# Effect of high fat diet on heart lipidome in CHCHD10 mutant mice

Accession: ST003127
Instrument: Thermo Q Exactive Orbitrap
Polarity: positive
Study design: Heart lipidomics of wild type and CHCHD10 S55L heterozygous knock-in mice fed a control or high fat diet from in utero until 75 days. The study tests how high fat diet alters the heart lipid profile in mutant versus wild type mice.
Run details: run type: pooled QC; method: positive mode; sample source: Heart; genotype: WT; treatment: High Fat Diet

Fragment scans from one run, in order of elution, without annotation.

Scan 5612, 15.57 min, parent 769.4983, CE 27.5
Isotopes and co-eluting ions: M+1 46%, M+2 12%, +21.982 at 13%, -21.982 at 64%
(81.0700, 21);(86.0964, 30);(95.0856, 23);(176.9924, 30);(184.0732, 872);(185.0769, 98);(195.0028, 999);(575.5025, 87);(597.4846, 47)

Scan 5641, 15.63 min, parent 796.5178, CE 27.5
(86.0964, 39);(184.0732, 999);(185.0768, 159);(186.0776, 52);(195.0027, 117)

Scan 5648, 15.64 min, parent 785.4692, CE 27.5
(86.0964, 42);(184.0732, 999);(185.0767, 282);(186.0775, 168);(210.9766, 29)

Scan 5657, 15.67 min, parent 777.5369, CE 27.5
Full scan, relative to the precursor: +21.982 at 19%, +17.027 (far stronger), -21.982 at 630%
(81.0700, 26);(86.0962, 22);(95.0856, 33);(104.1066, 21);(110.0212, 56);(120.9660, 184);(146.9813, 23);(184.0732, 735);(207.9979, 999);(570.5465, 162);(592.5294, 55)

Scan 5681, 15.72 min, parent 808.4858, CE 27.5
(86.0963, 42);(184.0731, 999);(185.0766, 156);(186.0776, 39)

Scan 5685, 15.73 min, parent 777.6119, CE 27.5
(67.0543, 22);(81.0698, 37);(86.0963, 30);(95.0854, 38);(109.1012, 23);(110.0212, 63);(120.9660, 179);(146.9818, 29);(184.0732, 663);(185.0764, 31);(207.9979, 999);(570.5468, 129);(592.5275, 62);(636.5062, 52)

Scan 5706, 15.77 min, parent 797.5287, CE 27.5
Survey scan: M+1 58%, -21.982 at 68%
(86.0965, 67);(120.9660, 427);(135.1167, 20);(184.0732, 999);(185.0769, 251);(186.0774, 125);(195.0032, 92);(339.2467, 21);(339.2890, 782);(361.2714, 118);(459.2474, 566)

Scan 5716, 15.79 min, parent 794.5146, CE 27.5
(86.0963, 38);(184.0731, 999)

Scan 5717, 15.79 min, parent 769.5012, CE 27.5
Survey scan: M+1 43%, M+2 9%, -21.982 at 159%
(81.0698, 33);(95.0853, 34);(164.0080, 29);(184.0732, 999);(185.0764, 136);(195.0027, 581);(575.5042, 53);(597.4810, 27)

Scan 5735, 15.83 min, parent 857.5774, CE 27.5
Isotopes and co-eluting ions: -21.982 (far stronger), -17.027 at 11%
(86.0964, 64);(146.9816, 30);(184.0731, 999);(674.5154, 22)

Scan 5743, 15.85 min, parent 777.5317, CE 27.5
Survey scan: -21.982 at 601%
(67.0544, 24);(69.0699, 22);(81.0698, 33);(86.0964, 48);(93.0700, 24);(95.0856, 35);(120.9660, 65);(135.1171, 21);(184.0731, 999);(185.0766, 103);(207.9978, 406);(570.5466, 61);(592.5283, 28);(636.5056, 92)

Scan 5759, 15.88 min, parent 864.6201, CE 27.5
(86.0963, 50);(184.0732, 999)

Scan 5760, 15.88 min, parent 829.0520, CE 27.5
(81.0699, 36);(85.1011, 33);(86.0964, 513);(91.0541, 34);(93.0699, 35);(95.0855, 48);(146.9816, 999);(513.2385, 48);(623.5038, 118);(624.5032, 65);(645.4846, 870);(646.4877, 460);(769.4760, 94);(770.4810, 44)

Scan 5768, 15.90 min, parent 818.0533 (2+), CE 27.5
(86.0964, 88);(146.9816, 68);(184.0731, 999);(185.0769, 56);(550.3297, 28);(628.5380, 38);(645.4850, 97);(646.4872, 51);(769.4750, 27)

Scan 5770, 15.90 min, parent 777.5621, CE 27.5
(67.0544, 30);(79.0542, 26);(81.0699, 40);(83.0853, 24);(86.0963, 42);(91.0543, 26);(93.0698, 34);(95.0855, 47);(97.1012, 32);(121.1011, 32);(184.0731, 999);(185.0767, 101);(207.9978, 145);(636.5055, 157)

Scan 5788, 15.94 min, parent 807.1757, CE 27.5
(86.0963, 44);(184.0731, 999);(185.0769, 37)

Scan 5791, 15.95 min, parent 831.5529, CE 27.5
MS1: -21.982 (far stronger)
(86.0963, 48);(184.0731, 999)

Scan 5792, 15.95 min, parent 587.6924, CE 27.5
(62.3567, 539);(67.0794, 491);(70.3186, 521);(91.8114, 999);(215.4426, 580);(232.5703, 566);(293.6558, 828);(376.4744, 722)

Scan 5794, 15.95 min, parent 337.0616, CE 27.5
(85.8923, 669);(89.0595, 999);(126.8416, 707);(244.2883, 940);(307.9169, 723)

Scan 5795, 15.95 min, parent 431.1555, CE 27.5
(91.8116, 999);(268.1079, 691)

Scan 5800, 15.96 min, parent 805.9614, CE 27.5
(86.0964, 39);(184.0732, 999)

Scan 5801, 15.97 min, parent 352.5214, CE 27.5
(51.3634, 415);(52.9162, 377);(57.2721, 450);(76.0333, 435);(79.9175, 516);(91.8088, 999);(125.6263, 528);(152.3174, 539)

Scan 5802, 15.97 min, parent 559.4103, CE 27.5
(65.0165, 669);(161.2068, 868);(168.1673, 999);(188.0679, 838);(342.3275, 891)

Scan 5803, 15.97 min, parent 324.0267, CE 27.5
(52.9728, 638);(54.0014, 608);(120.0360, 999)

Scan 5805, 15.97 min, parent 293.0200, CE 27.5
(78.9744, 841);(86.0379, 846);(86.9223, 772);(163.1136, 999)

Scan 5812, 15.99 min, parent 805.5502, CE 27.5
(86.0963, 40);(184.0730, 999)

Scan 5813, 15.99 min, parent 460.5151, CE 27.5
(75.0498, 771);(108.0843, 844);(246.2836, 999);(248.2858, 961);(421.8155, 935)

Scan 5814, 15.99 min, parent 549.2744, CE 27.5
(57.0703, 487);(68.0731, 436);(69.0699, 565);(103.8727, 455);(202.0432, 436);(252.8173, 482);(264.2678, 999);(279.9393, 426)

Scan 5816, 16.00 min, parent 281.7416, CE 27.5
(54.9650, 389);(57.0701, 490);(69.0699, 570);(71.0854, 462);(79.9774, 447);(81.0696, 544);(83.0856, 628);(95.0854, 726);(97.1009, 602);(109.1012, 999);(200.2008, 568);(222.0377, 539);(240.0502, 613)

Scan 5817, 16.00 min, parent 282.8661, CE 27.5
(57.0704, 809);(69.0700, 601);(71.0855, 649);(83.0853, 889);(89.0597, 999);(97.1012, 769);(107.0858, 557);(113.0600, 534);(135.1167, 918);(149.1312, 723);(200.2023, 805);(242.2846, 970);(247.2411, 796)

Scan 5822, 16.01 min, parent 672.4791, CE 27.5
(69.0340, 439);(70.0715, 480);(87.0438, 999);(115.9423, 506);(165.8573, 490);(223.8632, 524);(409.6545, 510)

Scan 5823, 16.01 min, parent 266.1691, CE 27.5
(57.1727, 627);(70.3825, 745);(74.4046, 630);(91.8098, 999);(109.9585, 708);(177.3858, 722)

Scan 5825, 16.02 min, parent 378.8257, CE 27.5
(208.2028, 733);(210.8968, 848);(234.8941, 941);(237.0476, 789);(296.8719, 999);(303.1737, 899)

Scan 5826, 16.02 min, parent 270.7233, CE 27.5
(57.0703, 999);(81.0699, 653);(95.0855, 554);(235.0941, 657)

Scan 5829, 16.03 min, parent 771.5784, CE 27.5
(86.0963, 34);(184.0732, 999);(185.0767, 118)

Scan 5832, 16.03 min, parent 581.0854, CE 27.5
(87.0446, 879);(101.9597, 963);(270.1932, 883);(301.2605, 965);(435.6810, 962);(496.6900, 999)

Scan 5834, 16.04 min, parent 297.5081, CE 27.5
(51.0346, 181);(128.8719, 265);(132.8217, 257);(134.1503, 257);(136.0616, 393);(256.2625, 999);(279.2312, 323);(286.0241, 299)

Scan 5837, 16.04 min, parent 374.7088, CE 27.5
(60.4838, 324);(91.8122, 999);(92.2274, 381);(129.0546, 752);(154.9637, 468);(322.5107, 434);(325.5306, 512);(369.6889, 416)

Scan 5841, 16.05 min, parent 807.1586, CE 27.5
(86.0964, 49);(184.0732, 999);(185.0767, 44)

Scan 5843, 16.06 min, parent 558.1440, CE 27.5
(50.9283, 545);(68.0873, 671);(85.9251, 711);(97.9265, 779);(120.0604, 739);(122.9782, 751);(132.1438, 721);(161.8876, 805);(170.8102, 743);(201.0909, 720);(226.9363, 869);(470.4729, 813);(506.9471, 826);(530.1031, 999)

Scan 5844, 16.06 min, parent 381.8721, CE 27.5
(75.8985, 403);(87.0437, 427);(340.3563, 999);(341.3621, 589)

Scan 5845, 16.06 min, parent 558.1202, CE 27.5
(89.0595, 999);(109.8573, 601);(132.1062, 578);(250.8116, 599)

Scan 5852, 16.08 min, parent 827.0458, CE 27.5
(86.0963, 311);(104.1066, 26);(184.0731, 999);(185.0760, 33);(478.3293, 123);(479.3313, 78);(550.3281, 122);(551.3301, 87);(552.3350, 34);(623.5026, 35)

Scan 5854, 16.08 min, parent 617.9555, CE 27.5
(63.8935, 577);(88.1122, 999);(101.0696, 580);(142.0539, 741);(244.8292, 763);(342.3548, 747);(414.7903, 766)

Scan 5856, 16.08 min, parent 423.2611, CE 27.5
(86.0964, 256);(124.9997, 37);(163.0152, 110);(331.2143, 23);(367.1937, 999);(368.1973, 293);(369.1973, 25);(419.2533, 119)

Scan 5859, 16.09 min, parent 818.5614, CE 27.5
(86.0964, 127);(124.9998, 23);(146.9817, 101);(184.0732, 999);(185.0769, 80);(186.0777, 20);(339.2886, 41);(365.3052, 29);(478.3272, 23);(550.3304, 30);(645.4834, 70);(646.4868, 64)

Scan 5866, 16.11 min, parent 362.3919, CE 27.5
(54.9229, 972);(90.9059, 999);(154.9986, 964);(248.8536, 891)

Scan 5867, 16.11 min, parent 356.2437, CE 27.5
(129.9683, 930);(172.8039, 804);(187.9731, 999);(236.8323, 709)

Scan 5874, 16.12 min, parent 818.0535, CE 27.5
(86.0964, 114);(124.9998, 22);(146.9816, 85);(184.0732, 999);(185.0767, 78);(478.3283, 21);(550.3266, 28);(645.4849, 85);(646.4869, 38)

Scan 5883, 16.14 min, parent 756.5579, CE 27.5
(86.0963, 34);(184.0732, 999);(571.5498, 51)

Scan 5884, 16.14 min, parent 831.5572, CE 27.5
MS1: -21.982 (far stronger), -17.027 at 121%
(86.0963, 47);(184.0731, 999)

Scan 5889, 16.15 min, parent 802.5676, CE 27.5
(86.0964, 35);(184.0733, 999)

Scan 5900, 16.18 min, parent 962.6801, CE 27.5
(184.0731, 999);(185.0761, 116);(240.7411, 20);(293.3286, 22)

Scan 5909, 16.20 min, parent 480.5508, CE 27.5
(53.3914, 13);(53.3942, 41);(91.8096, 17);(480.5498, 999)

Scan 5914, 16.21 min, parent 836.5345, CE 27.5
(86.0965, 63);(184.0733, 999);(185.0768, 340);(186.0777, 285);(187.0810, 57)

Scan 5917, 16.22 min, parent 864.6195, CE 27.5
(86.0964, 55);(184.0732, 999)

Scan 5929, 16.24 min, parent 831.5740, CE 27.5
(86.0963, 48);(184.0730, 999)

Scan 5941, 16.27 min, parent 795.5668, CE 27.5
(67.0544, 25);(81.0701, 32);(86.0963, 42);(95.0856, 33);(120.9660, 155);(145.9981, 27);(164.0081, 169);(184.0732, 999);(185.0768, 132);(195.0029, 22);(488.2250, 22);(654.4928, 97);(752.4694, 49)

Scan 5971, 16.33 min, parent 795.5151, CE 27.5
(86.0964, 52);(120.9659, 43);(164.0079, 41);(184.0731, 999);(185.0767, 102);(654.4904, 27)

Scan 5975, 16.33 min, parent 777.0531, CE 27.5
(81.0699, 27);(86.0964, 124);(146.9816, 106);(184.0731, 999);(185.0763, 31);(207.9985, 59);(542.4891, 125);(543.4908, 29);(635.5023, 33);(645.4835, 82);(666.4819, 73)

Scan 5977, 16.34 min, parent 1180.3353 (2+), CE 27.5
(86.0962, 934);(146.9819, 716);(184.0734, 999);(247.9382, 238);(542.4881, 933);(645.4922, 692);(666.4780, 842);(725.5521, 407);(769.4791, 329);(842.0639, 246);(957.3234, 249);(1094.2169, 300);(1268.3282, 278);(2351.2214, 286)

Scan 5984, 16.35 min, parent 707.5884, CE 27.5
(86.0963, 34);(184.0731, 999);(185.0766, 163)

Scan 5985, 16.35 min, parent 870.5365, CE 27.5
(86.0964, 837);(109.9114, 73);(162.9553, 999);(184.0735, 127);(305.9782, 67);(339.4224, 66);(342.7928, 71);(811.4718, 124)

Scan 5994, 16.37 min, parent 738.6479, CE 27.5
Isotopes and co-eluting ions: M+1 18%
(86.0964, 34);(184.0731, 999)

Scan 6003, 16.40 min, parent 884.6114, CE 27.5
(86.0963, 34);(184.0732, 999)

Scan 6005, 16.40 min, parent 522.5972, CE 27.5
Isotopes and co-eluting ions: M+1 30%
(58.0629, 13);(58.0661, 42);(184.0728, 7);(522.5969, 999)

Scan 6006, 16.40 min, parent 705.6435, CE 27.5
(86.0964, 32);(184.0732, 999);(185.0767, 223);(186.0775, 100)

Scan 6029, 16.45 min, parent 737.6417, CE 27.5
(86.0964, 31);(184.0732, 999)

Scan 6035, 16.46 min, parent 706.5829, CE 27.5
(86.0964, 32);(184.0732, 999);(185.0768, 76);(186.0776, 52)

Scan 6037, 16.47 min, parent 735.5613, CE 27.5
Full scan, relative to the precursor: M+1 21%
(86.0964, 41);(184.0732, 999);(185.0768, 305);(186.0776, 221);(187.0806, 25)

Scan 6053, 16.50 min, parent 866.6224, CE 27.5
(86.0963, 50);(184.0732, 999)

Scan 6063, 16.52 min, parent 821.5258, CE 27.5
(86.0964, 95);(162.9554, 104);(184.0732, 999);(185.0768, 89)

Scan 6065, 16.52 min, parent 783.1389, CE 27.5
(86.0964, 41);(184.0732, 999);(185.0767, 50)

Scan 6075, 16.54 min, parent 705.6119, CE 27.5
(86.0964, 34);(184.0732, 999);(185.0767, 237);(186.0775, 104)

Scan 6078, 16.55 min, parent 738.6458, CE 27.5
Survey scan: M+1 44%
(86.0964, 28);(184.0732, 999)

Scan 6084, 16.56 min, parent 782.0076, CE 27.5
(86.0963, 45);(184.0732, 999)

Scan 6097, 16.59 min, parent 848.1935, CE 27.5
(50.0716, 104);(87.1000, 97);(136.8833, 109);(162.9559, 115);(184.0730, 999);(207.9624, 133);(396.9596, 107)

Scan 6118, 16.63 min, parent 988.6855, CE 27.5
(60.0811, 32);(102.1277, 999)

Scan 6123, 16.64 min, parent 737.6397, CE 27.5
(86.0963, 31);(184.0732, 999)

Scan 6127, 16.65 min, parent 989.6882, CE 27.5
(60.0810, 52);(102.1277, 999);(103.1309, 118)

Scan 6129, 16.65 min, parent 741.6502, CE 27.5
(67.0544, 24);(81.0699, 31);(86.0962, 46);(95.0855, 31);(109.1008, 22);(184.0732, 999);(185.0768, 325);(186.0777, 240);(187.0809, 28);(313.2740, 20);(600.5069, 97)

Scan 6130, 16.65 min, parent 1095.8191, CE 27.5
(176.9646, 759);(181.9787, 712);(224.8412, 685);(328.3075, 716);(406.2556, 734);(463.7803, 690);(550.1476, 749);(561.0800, 813);(861.6522, 797);(1047.5103, 999)

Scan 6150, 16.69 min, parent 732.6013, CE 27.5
(86.0963, 33);(184.0732, 999)

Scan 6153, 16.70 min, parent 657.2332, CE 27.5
(50.0570, 696);(67.0547, 954);(85.1012, 999);(102.9339, 955);(177.0874, 915);(235.0154, 963)

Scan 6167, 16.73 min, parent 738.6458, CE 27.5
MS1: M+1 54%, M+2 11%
(86.0964, 37);(184.0732, 999)

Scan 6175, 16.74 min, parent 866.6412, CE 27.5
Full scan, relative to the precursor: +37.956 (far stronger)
(60.0810, 29);(86.0964, 47);(95.0854, 34);(102.1276, 686);(103.1308, 75);(184.0731, 999);(623.5024, 51);(624.5063, 152)

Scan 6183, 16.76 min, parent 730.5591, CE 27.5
(86.0963, 37);(184.0731, 999);(185.0766, 124)

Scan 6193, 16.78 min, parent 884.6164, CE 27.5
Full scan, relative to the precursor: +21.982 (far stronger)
(86.0964, 46);(184.0732, 999)

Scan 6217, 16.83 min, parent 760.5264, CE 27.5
(86.0964, 40);(184.0732, 999);(185.0766, 230);(186.0774, 80)

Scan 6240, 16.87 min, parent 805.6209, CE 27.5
(86.0963, 46);(184.0731, 999)

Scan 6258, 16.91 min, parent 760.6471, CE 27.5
(86.0963, 41);(184.0731, 999);(185.0767, 249);(186.0775, 108)
